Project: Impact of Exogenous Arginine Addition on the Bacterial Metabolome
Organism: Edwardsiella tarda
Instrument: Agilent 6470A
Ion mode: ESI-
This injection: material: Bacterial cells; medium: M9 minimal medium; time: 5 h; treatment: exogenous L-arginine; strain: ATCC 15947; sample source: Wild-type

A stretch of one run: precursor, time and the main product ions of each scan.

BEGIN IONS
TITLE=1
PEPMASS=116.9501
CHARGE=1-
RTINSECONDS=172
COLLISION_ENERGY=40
99.925 100
100.925 11
END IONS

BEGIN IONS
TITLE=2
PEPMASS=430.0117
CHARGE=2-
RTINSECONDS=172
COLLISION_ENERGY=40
61.798 16
72.824 13
78.958 100
80.847 14
89.756 12
126.411 15
181.968 12
220.444 37
220.470 34
257.436 12
275.878 13
278.445 13
317.769 13
336.013 15
END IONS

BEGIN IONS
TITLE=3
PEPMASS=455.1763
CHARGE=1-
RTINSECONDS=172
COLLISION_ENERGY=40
73.409 51
126.898 52
130.407 47
135.484 54
137.707 53
218.513 100
224.804 80
224.826 74
290.560 52
END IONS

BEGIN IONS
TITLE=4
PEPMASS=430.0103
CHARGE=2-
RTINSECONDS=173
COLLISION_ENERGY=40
73.854 15
78.405 20
78.958 100
80.596 17
82.797 16
90.112 18
98.301 15
104.934 16
106.158 17
127.853 17
218.453 72
218.480 81
273.432 17
489.193 18
END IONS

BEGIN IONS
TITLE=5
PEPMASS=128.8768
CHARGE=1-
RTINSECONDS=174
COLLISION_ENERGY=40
57.034 36
61.987 65
68.997 70
85.028 76
99.925 91
113.995 58
128.877 100
END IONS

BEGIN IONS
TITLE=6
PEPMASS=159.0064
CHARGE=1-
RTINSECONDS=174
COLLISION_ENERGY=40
70.998 5
86.993 14
97.065 7
102.988 46
114.988 7
127.869 7
130.983 100
131.983 5
141.867 5
END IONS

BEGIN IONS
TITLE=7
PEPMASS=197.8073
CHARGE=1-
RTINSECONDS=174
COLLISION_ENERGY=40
87.924 7
103.919 49
108.914 4
114.950 8
122.893 28
123.901 13
141.912 12
142.946 8
160.841 36
162.838 100
169.906 9
197.807 67
END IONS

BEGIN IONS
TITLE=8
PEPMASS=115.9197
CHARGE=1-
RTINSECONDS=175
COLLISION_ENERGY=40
99.925 99
115.920 100
END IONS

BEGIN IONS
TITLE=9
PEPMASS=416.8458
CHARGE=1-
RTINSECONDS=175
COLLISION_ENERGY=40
64.095 32
94.054 33
99.925 53
221.259 100
276.215 33
285.284 31
END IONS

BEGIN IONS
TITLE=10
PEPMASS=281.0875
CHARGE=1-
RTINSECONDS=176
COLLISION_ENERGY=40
53.059 39
103.919 100
164.931 41
167.138 35
224.802 51
224.825 66
263.840 47
END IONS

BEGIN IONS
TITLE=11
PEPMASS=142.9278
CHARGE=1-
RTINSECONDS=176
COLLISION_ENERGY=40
66.650 23
73.124 26
75.007 100
83.245 19
113.925 28
END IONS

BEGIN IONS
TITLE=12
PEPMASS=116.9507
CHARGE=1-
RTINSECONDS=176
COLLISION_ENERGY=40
99.925 100
100.925 9
END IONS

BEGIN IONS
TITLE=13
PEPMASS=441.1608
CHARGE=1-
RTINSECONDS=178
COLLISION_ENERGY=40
51.953 23
69.989 25
120.926 21
220.152 100
220.178 48
END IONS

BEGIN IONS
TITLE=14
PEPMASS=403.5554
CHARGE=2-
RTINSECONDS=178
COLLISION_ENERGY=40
78.958 87
134.047 24
172.714 21
218.949 17
219.004 23
224.802 21
224.825 30
267.232 100
313.517 19
398.515 17
438.248 18
508.588 18
559.118 18
798.945 20
END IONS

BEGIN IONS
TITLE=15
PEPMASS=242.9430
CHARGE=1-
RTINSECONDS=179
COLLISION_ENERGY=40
116.928 7
118.965 16
146.960 68
174.955 100
END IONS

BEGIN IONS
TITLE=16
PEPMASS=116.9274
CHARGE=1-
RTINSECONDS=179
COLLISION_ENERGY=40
99.925 17
100.925 2
116.928 100
END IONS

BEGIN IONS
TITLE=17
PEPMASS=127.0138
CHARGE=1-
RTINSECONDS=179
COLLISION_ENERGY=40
50.950 4
86.024 9
99.007 6
100.038 5
127.013 100
END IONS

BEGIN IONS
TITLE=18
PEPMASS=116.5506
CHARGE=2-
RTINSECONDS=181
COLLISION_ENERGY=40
99.925 100
END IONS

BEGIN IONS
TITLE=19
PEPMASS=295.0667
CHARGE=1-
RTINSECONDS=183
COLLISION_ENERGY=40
156.030 20
158.977 27
164.926 19
191.012 21
212.194 20
221.071 100
250.842 25
271.031 18
282.831 70
283.835 18
END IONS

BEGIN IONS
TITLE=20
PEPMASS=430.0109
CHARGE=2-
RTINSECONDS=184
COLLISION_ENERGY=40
78.958 76
84.425 13
91.541 13
110.040 14
124.412 14
140.581 12
219.234 100
219.259 22
306.794 14
359.957 15
384.587 17
848.277 18
END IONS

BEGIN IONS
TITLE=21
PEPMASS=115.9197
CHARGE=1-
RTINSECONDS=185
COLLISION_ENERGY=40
99.925 98
115.920 100
END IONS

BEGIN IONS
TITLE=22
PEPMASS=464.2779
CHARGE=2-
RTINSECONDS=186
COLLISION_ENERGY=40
66.845 18
70.241 15
71.660 16
76.008 19
94.529 16
128.926 18
141.278 19
185.375 18
209.173 20
220.711 100
267.234 83
283.800 33
303.806 19
464.276 33
END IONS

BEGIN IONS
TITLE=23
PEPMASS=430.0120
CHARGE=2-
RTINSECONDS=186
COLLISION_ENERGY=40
64.124 16
76.989 13
78.958 81
105.088 16
157.501 15
220.164 100
END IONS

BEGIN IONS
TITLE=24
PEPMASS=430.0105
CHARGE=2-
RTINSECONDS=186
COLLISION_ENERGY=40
78.958 84
91.856 15
145.697 18
218.848 100
218.875 51
268.821 20
294.831 21
335.843 18
396.965 15
483.693 21
576.930 20
777.150 23
END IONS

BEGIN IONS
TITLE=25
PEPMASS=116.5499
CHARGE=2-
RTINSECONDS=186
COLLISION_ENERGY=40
99.925 100
220.203 5
END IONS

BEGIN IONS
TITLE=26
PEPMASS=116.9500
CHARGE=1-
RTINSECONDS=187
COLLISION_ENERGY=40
99.925 100
100.925 9
116.951 7
END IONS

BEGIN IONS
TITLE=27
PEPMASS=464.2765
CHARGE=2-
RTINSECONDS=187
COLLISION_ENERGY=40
77.143 19
140.279 22
146.054 18
218.438 36
218.481 28
224.816 44
235.749 22
237.344 20
267.233 100
280.465 20
283.802 28
457.223 20
464.282 51
773.409 22
END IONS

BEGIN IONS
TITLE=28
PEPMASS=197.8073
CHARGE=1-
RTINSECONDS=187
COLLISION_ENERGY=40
87.924 7
98.955 4
103.919 45
114.951 6
122.893 25
123.901 11
141.911 12
142.945 6
160.841 33
162.838 100
169.907 9
197.807 79
END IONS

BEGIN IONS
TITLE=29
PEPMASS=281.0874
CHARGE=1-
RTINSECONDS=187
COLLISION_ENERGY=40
103.919 100
164.930 97
174.878 61
185.869 46
199.063 42
216.922 41
233.908 43
268.174 42
END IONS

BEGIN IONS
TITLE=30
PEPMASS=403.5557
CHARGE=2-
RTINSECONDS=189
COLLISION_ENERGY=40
60.523 19
64.679 17
69.572 22
78.958 81
84.036 18
99.925 23
221.083 86
267.234 100
307.897 25
473.871 21
525.170 24
END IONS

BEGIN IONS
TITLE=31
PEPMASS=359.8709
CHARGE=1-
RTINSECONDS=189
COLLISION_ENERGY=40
75.009 35
99.924 24
116.305 23
129.665 22
130.274 25
221.652 100
END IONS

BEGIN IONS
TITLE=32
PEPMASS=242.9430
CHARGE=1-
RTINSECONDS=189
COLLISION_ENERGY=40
116.927 9
118.965 17
122.893 9
146.960 71
174.955 100
219.265 37
END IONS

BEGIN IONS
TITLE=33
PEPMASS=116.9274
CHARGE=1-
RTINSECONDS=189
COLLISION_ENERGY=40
99.925 17
100.925 2
116.928 100
END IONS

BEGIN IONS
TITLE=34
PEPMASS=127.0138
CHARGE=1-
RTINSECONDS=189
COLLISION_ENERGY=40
71.012 5
86.024 8
95.900 4
99.008 7
100.039 6
127.014 100
END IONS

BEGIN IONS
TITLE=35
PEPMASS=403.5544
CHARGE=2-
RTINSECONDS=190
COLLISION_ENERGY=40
78.958 100
94.003 24
134.046 41
152.994 31
195.958 25
218.961 24
219.001 34
224.804 35
224.825 29
261.890 29
267.233 92
381.751 24
417.772 25
656.492 31
END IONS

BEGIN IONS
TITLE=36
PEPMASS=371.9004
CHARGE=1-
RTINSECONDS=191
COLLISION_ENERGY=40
54.028 16
103.919 18
214.831 17
219.082 100
219.108 33
228.826 18
235.927 59
271.214 19
END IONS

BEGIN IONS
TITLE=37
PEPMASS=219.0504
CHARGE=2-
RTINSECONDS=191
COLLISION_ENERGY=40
83.624 16
99.925 44
103.919 26
127.869 37
128.869 33
129.866 100
159.859 40
161.856 62
174.863 45
184.876 21
189.850 40
201.834 48
406.663 17
END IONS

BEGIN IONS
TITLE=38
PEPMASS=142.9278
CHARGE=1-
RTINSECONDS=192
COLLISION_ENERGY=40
53.548 23
70.559 25
75.008 100
78.235 24
80.157 23
92.189 26
101.351 25
113.925 37
END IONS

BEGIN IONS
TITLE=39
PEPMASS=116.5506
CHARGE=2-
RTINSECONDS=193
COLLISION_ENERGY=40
99.925 100
END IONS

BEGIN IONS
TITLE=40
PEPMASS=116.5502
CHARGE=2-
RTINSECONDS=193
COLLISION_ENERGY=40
99.925 100
END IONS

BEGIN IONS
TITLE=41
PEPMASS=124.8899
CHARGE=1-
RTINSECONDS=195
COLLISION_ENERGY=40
55.029 32
68.030 24
97.028 37
110.943 26
124.891 100
END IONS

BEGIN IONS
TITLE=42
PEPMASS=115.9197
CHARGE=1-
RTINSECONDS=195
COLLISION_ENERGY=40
99.925 100
115.920 98
END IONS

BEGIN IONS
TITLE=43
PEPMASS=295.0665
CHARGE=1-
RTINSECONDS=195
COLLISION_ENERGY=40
158.977 21
164.926 12
174.909 13
196.884 12
210.133 12
219.240 100
250.840 18
282.830 50
290.342 11
END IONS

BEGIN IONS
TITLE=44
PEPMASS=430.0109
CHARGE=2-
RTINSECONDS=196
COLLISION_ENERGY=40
72.145 24
78.958 100
130.182 24
134.403 23
144.436 20
221.143 48
221.170 76
END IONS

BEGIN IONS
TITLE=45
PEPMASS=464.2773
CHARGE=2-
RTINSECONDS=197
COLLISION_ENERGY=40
65.161 24
67.411 22
221.167 43
221.192 58
267.233 100
375.660 25
464.278 42
690.745 27
802.696 27
END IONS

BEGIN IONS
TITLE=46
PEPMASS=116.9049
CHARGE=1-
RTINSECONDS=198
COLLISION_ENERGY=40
99.925 100
100.925 10
116.903 7
END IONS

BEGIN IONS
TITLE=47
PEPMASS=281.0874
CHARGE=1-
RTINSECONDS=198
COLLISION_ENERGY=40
103.919 74
115.920 67
128.877 100
130.889 54
150.041 89
164.930 51
174.879 65
212.226 52
218.868 71
224.820 92
263.841 67
END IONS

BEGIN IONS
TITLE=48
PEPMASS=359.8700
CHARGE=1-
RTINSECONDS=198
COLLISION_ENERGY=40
50.699 23
59.106 22
63.407 27
221.585 100
328.334 24
END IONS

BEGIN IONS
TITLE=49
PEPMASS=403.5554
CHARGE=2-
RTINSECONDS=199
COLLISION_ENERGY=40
78.958 59
95.166 15
99.924 18
134.046 19
219.448 100
219.475 34
262.944 15
267.234 69
311.709 20
377.762 16
411.933 19
END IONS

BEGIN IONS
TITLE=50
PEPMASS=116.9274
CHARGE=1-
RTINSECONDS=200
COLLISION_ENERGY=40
99.925 17
100.925 1
116.928 100
END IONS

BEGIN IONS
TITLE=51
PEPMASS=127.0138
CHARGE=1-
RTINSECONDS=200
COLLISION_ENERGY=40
71.013 6
86.024 10
99.007 6
127.014 100
END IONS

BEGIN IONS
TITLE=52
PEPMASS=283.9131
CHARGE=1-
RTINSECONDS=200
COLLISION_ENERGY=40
57.896 16
103.919 25
135.087 17
138.990 17
179.902 51
181.918 70
201.120 16
219.242 100
219.269 40
265.827 83
END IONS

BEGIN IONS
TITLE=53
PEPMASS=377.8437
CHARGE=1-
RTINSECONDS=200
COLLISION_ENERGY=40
67.023 12
79.883 15
99.925 16
108.073 14
178.051 13
219.223 100
243.171 15
END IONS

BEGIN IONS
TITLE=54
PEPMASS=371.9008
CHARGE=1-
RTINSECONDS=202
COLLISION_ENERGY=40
87.924 15
101.863 11
103.919 21
182.179 12
207.757 14
208.143 10
219.091 100
235.927 35
244.887 12
END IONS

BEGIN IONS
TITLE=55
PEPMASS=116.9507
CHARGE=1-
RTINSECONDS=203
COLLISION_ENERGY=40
99.925 100
100.925 9
116.953 8
END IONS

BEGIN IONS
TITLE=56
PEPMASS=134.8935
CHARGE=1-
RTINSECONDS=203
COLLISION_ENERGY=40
72.992 1
75.008 4
87.008 3
99.924 4
134.894 100
END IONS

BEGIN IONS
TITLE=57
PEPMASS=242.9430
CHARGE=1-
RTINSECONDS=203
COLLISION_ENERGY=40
118.965 22
146.960 71
174.955 100
END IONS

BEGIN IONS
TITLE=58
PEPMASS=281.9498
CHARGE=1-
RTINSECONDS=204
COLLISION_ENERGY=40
103.919 6
108.019 7
133.014 26
150.041 100
END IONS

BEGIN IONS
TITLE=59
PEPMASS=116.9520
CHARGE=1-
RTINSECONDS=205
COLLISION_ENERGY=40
99.925 100
100.925 11
END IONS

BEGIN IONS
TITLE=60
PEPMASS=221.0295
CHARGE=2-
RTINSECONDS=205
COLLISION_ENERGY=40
67.113 27
87.924 58
92.995 35
99.924 29
103.919 100
127.778 23
158.456 24
176.859 32
184.876 38
186.872 31
192.928 38
224.805 39
224.827 37
233.165 22
END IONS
